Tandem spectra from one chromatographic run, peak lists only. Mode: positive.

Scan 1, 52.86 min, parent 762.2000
184.073	100
185.077	33
186.077	24
621.484	6
187.081	4

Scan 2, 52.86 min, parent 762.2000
184.020	100
185.018	37
373.077	35
371.091	31
185.970	25
355.027	25
357.123	23
447.087	19
719.502	18
372.086	15
621.531	15
356.044	14
431.064	11
445.178	10
446.154	9
429.050	8
430.107	5
267.066	5
187.034	5
268.980	4
577.600	4

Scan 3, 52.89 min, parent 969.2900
415.140	100
910.823	77
821.427	65
446.177	63
909.841	61
385.222	48
938.901	31
357.253	27
767.534	27
714.022	21
950.939	16

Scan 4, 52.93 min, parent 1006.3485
988.906	100
830.525	48
321.223	35
690.073	30
852.604	29
412.264	28
776.575	28
322.979	27
948.197	26
931.911	25
531.522	25
836.317	25
771.853	24
914.128	23
669.592	20
823.839	20
217.267	19
946.700	19
738.030	19
843.925	19
564.555	18
969.729	17
918.864	16
341.171	15
907.724	15
348.269	15
886.497	13
876.678	13

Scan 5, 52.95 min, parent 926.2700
891.269	100
357.124	28
355.175	22
429.218	20
430.183	18
341.960	14
431.369	14
890.194	13
281.110	11
653.234	10
447.373	10
373.228	10
445.164	9
299.104	8
446.548	7
521.016	7
372.140	6
283.138	4
356.332	4
341.053	4

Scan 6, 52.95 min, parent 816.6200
675.579	100
758.602	54
631.639	40
184.066	10
798.654	9

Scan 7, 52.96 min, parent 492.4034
149.023	100
184.073	31
403.981	10
366.090	8
229.270	8
444.050	7
485.267	7
134.124	7
187.891	7
100.888	6
93.977	6

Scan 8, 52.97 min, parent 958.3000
895.198	100
431.180	81
940.918	58
433.207	57
357.142	55
449.191	53
432.165	51
356.062	51
343.907	50
373.206	42
448.154	36
358.329	34
882.626	31
742.553	29
446.283	28
374.180	26
375.149	25
343.022	25
750.717	23
445.407	23
266.976	21
478.400	19
430.320	19
775.596	18
674.472	18
266.187	18
876.228	17
858.746	17

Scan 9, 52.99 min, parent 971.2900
955.511	100
952.937	82
953.881	74
912.671	61
586.386	58
914.547	48
806.613	44
749.386	43
610.046	43
927.751	41
693.192	38
711.666	37
401.263	34
704.618	33
525.361	29
249.122	29
523.199	27
755.558	27
841.782	21
911.692	18
291.311	18
296.296	16
369.453	15
787.831	15
423.149	14
831.465	13
266.005	13
915.810	13

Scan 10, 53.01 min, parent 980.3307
962.379	100
503.170	74
281.022	65
429.292	54
944.070	47
355.170	46
920.747	43
919.810	43
341.087	43
922.574	34
682.557	33
906.408	31
722.582	29
662.611	27
627.636	27
963.634	24
285.044	24
642.331	24
902.817	23
699.996	23
504.491	22
935.729	22
683.575	21
876.012	21
796.652	20
750.508	20
638.773	20
342.107	18

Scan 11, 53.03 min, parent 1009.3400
991.850	100
990.780	60
358.221	34
806.643	34
966.057	32
502.432	30
580.859	29
932.894	28
298.214	28
588.276	28
963.153	26
948.551	26
935.914	26
955.908	26
546.455	25
729.517	25
648.498	24
715.497	24
355.105	23
808.590	23
769.305	22
562.135	21
973.358	21
784.698	21
949.750	20
383.033	20
950.903	19
669.478	18

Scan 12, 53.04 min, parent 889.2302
807.686	100
806.646	69
870.824	68
871.707	58
830.690	51
704.664	48
804.732	37
703.665	34
829.640	26
828.691	24
784.663	23
706.767	17
429.165	17
629.617	15
831.710	15
802.487	13
742.651	13
184.059	13
747.630	13
804.090	13
504.349	11
353.046	11
638.438	10
853.600	10
631.591	10
355.232	9
879.713	9
844.889	8

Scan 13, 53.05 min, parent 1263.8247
956.894	100
972.879	75
971.841	61
970.887	59
794.831	40
955.722	37
588.490	33
1204.949	28
565.320	27
815.465	23
758.595	23
655.208	22
264.244	22
793.752	21
828.519	20
1231.963	20
798.835	20
1246.077	19
1219.126	19
784.662	18
1052.887	18
743.689	18
632.824	18
482.199	17
1174.974	17
435.356	16
760.721	16
954.950	16

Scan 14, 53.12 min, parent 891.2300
806.669	100
873.769	84
831.730	71
706.825	67
832.739	44
809.775	31
780.756	27
872.887	27
755.628	23
835.664	18
855.116	16
606.241	15
742.688	15
792.518	13
550.034	12
707.628	12
705.857	11
827.836	11
807.702	11
803.615	11
808.630	10
646.561	10
847.967	9
758.046	9
548.942	9
828.678	8
631.847	8
859.480	7

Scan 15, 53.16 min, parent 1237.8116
930.876	100
929.872	69
1220.146	40
758.631	38
480.393	37
902.250	27
655.316	21
897.244	19
767.766	18
772.682	15
759.703	12
594.552	12
494.307	11
980.646	10
853.534	10
617.592	10
673.748	9
587.472	8
748.545	8
1137.202	8
925.709	8
264.293	7
1205.908	7
1201.088	7
760.820	7
756.702	7
941.654	6
606.621	5

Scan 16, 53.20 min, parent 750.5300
365.262	100
364.275	75
366.250	51
386.272	40
732.578	39
387.271	31
385.295	20
731.626	4
609.594	4
267.290	4

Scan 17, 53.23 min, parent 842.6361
184.073	100
305.981	20
659.505	18
146.982	9
207.053	9
104.107	4
657.566	4
185.076	3

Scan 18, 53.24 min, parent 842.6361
657.643	100
783.539	63
701.622	41
824.652	18
656.641	15
305.997	8
782.564	8
784.582	7
655.666	7
659.630	6
183.983	6
744.764	3

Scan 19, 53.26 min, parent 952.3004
429.152	100
355.129	44
889.217	34
371.132	23
341.073	15
445.113	13
503.164	10
281.090	7
324.952	4
519.167	4
888.244	3
651.212	3

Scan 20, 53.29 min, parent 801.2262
183.957	100
782.576	74
757.493	62
783.618	47
659.525	46
758.563	31
660.542	26
741.507	25
742.549	24
382.108	20
414.273	18
678.457	16
743.592	8
633.627	8
184.984	8
415.301	6
677.539	6
617.536	5
518.295	5
388.320	5
561.226	3
387.303	3
740.498	3

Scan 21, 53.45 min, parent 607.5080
551.347	100
279.237	48
589.599	13
495.349	9
552.059	5
590.482	4
309.226	3
267.261	3

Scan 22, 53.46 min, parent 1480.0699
759.654	100
721.557	80
760.679	72
758.592	61
722.592	50
720.685	36
747.765	24
746.690	21
774.641	16
733.609	13
1421.070	13
734.618	9
735.677	8
748.676	7
736.816	6
904.669	6
773.773	6
942.693	5
1174.244	5
732.632	4
957.745	4
943.836	4
929.701	3
842.629	3
762.717	3
825.831	3

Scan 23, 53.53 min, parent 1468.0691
184.073	100
1297.682	17
185.077	11
1243.981	5
747.441	4
186.075	4
309.199	4
931.908	4
282.159	4
840.552	4
426.028	3
1314.038	3
665.496	3
1281.804	3

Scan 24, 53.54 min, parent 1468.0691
747.676	100
734.667	78
721.613	62
722.647	52
735.612	46
748.617	41
761.540	38
720.611	37
733.603	27
746.683	27
732.612	25
736.646	24
1433.058	14
762.676	13
1422.351	13
1409.156	13
760.585	11
678.466	11
750.058	11
706.445	10
749.414	9
1450.165	8
896.869	7
915.652	6
709.860	6
891.679	6
708.552	6
1310.698	5

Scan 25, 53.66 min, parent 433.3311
275.067	100
289.153	90
141.075	65
127.074	64
320.964	38
323.033	34
85.119	34
307.193	32
293.218	24
148.976	16
99.119	15
415.359	12
288.160	7
318.871	5
210.913	5
416.273	5
387.986	4
209.027	3
321.901	3
239.070	3

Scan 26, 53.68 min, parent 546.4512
529.675	100
447.313	86
528.474	45
483.379	11
501.445	11
488.346	6
465.277	5
504.340	5
530.476	4
487.327	4
445.957	3
468.392	3
448.262	3

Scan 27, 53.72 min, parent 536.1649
299.062	100
281.051	80
149.045	58
415.037	49
344.977	24
359.029	16
221.084	13
167.055	12
341.018	11
223.064	11
326.966	7
239.095	6
147.066	5
225.043	4

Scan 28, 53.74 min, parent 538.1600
301.059	100
149.045	92
299.062	84
417.035	83
283.048	76
281.051	66
300.062	37
282.052	32
346.974	31
151.042	25
361.026	21
167.055	18
221.084	15
416.037	15
344.976	14
343.016	13
150.044	13
223.065	12
415.036	11
359.029	9
345.977	9
328.963	9
225.058	8
147.066	8
239.095	7
169.052	6
360.029	6
222.085	5

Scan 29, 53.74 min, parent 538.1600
521.128	100
505.128	38
283.017	13
281.034	9
282.019	5
520.159	5
521.762	4

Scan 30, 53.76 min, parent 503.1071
149.045	100
299.062	79
281.051	63
344.976	49
415.037	39
359.028	22
167.055	21
221.084	21
341.019	15
326.966	14
239.094	10
147.066	9
399.005	3

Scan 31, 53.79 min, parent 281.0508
263.255	100
221.133	70
245.280	26
235.197	18
264.213	16
113.101	12
151.131	11
223.231	11
264.856	11
97.035	11
193.111	9
249.188	9
211.185	9
207.083	8
111.143	7
169.096	6
185.089	6
115.154	5
148.857	5
153.187	5
177.206	5
155.026	4
246.307	4
165.167	4
205.188	4
126.106	3
267.074	3
157.139	3

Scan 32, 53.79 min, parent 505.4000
149.045	100
346.974	39
301.059	37
299.062	36
283.049	34
281.051	27
151.041	25
417.035	23
167.055	19
300.062	17
344.975	16
221.084	16
282.052	13
150.044	10
361.026	10
147.066	9
343.014	9
328.965	8
345.976	7
359.028	6
223.083	6
360.028	4
341.013	4
222.085	4
239.097	4
327.966	4
461.054	3

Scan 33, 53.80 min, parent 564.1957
546.521	100
547.422	83
519.230	63
445.228	46
476.198	44
545.597	31
504.581	19
505.604	18
519.903	17
475.058	15
423.497	14
506.309	11
275.186	11
392.362	11
535.037	9
513.436	9
265.208	9
489.444	8
346.272	8
487.295	8
296.102	8
542.624	8
308.077	8
321.198	8
322.106	8
341.150	8
342.116	6
424.243	6

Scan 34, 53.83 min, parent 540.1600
301.059	100
283.048	80
419.032	70
149.045	65
151.042	49
303.057	44
302.060	34
285.045	30
284.049	28
300.062	26
299.062	26
282.052	23
281.051	22
417.035	21
346.974	21
418.034	21
348.971	18
150.044	18
363.024	15
361.026	15
167.055	13
347.974	11
223.078	10
225.059	9
169.051	8
343.015	8
362.027	8
221.084	8

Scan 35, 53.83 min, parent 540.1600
523.106	100
507.157	38
283.040	12
285.021	5
522.180	5
523.865	4
284.054	4
282.026	3

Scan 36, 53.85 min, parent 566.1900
311.123	100
521.337	50
548.489	44
549.219	36
503.349	14
547.670	12
531.620	12
184.113	12
372.082	12
251.048	10
557.137	8
281.219	7
484.729	7
459.254	7
371.161	6
177.006	6
450.296	5
534.446	5
465.332	5
506.659	4
223.074	4
478.150	4
492.582	4
496.439	4
354.287	4
505.192	4
504.577	4
430.394	4

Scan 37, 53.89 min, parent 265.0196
247.121	100
249.180	26
203.215	23
229.196	22
207.043	20
177.063	16
164.161	15
223.072	13
163.146	13
181.018	13
237.127	12
191.124	11
123.166	9
111.143	9
179.170	8
219.245	7
96.050	5
222.232	5
165.101	4
246.246	4
180.137	4
155.111	3
133.099	3

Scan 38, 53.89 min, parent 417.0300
346.974	100
417.034	82
328.961	31
344.976	17
345.977	11
265.019	5
327.966	4
346.134	4
181.969	4
276.939	3
310.223	3

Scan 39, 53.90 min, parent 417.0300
328.909	100
327.939	39
329.776	22
399.294	14
327.037	11
371.322	10
346.879	5
361.039	5
401.101	5
335.055	5
400.207	5
357.259	3

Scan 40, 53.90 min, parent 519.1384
299.062	100
281.051	88
149.045	72
344.976	38
415.036	25
167.055	14
359.029	13
221.084	12
326.966	10
341.017	10
239.095	8
223.063	8
147.066	6
225.043	5

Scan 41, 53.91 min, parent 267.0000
249.225	100
211.095	38
169.157	36
121.092	18
231.164	17
183.145	17
221.103	13
250.264	11
99.050	11
197.110	10
185.193	10
225.080	9
128.956	9
206.095	8
202.973	8
177.010	6
208.112	6
151.017	6
252.934	6
209.113	5
107.013	5
194.192	4
113.097	4
207.252	3
192.018	3

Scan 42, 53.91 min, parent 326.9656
326.965	100
98.984	2
311.941	2
296.915	1

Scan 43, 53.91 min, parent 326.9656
250.984	100
309.253	21
267.242	16
308.338	10
174.946	10
310.219	6
291.254	5
285.345	5
123.081	4
284.347	4
198.190	4
280.205	4
268.305	3

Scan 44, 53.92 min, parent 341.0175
324.919	100
341.016	95
326.002	88
323.265	21
281.324	21
322.383	17
285.341	11
299.257	10
326.893	8
81.028	8
283.232	7
159.177	6
207.090	6
263.240	6
179.010	6
265.311	6
253.321	6
296.115	4
183.232	4
193.199	4
295.236	4
190.168	3
137.047	3

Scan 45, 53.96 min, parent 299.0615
214.193	100
248.769	94
206.780	79

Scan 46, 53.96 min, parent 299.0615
281.199	100
199.062	71
239.178	67
283.019	37
211.074	31
254.122	29
213.208	25
265.221	23
197.177	23
278.064	22
229.074	22
241.014	21
257.281	19
179.170	18
207.254	17
137.126	17
185.140	16
187.185	16
171.060	16
258.000	14
266.100	14
201.081	13
253.246	13
83.073	11
111.135	11
271.919	9
153.036	8
280.164	8

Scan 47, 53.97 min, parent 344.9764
327.101	100
300.228	81
328.190	66
303.157	44
299.276	30
217.041	17
285.171	17
287.231	16
270.312	16
301.306	14
119.073	14
111.129	14
282.140	10
95.029	9
286.281	9
169.081	9
191.102	9
304.117	8
264.130	8
205.015	8
151.055	7
175.228	7
219.170	6
199.016	6
201.042	6
207.019	5
284.279	5
197.019	5

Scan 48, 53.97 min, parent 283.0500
283.048	100
267.016	1
266.021	1
252.997	1
248.975	1
264.153	1

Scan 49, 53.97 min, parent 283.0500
265.251	100
266.978	24
266.178	16
247.169	13
255.178	12
165.068	11
225.113	9
178.106	8
153.043	8
227.080	7
213.031	7
267.843	5
221.135	5
199.172	5
133.171	5
177.112	5
237.170	5
212.091	5
210.253	4
183.201	4
151.125	3
109.047	3
219.137	3
141.091	3

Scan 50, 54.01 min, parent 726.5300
365.277	100
364.307	74
366.282	59
708.613	34
362.306	29
363.285	23
361.274	17

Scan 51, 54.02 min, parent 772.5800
184.011	100
729.530	16
728.564	10
713.506	6
631.532	5

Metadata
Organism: Mus musculus
MS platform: LTQ Orbitrap Velos
Preparation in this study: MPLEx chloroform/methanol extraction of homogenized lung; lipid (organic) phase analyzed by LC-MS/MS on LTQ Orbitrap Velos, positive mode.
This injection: time: 4 days; method: lipidomics LC-MS/MS positive mode, LTQ Orbitrap Velos; material: lung
Data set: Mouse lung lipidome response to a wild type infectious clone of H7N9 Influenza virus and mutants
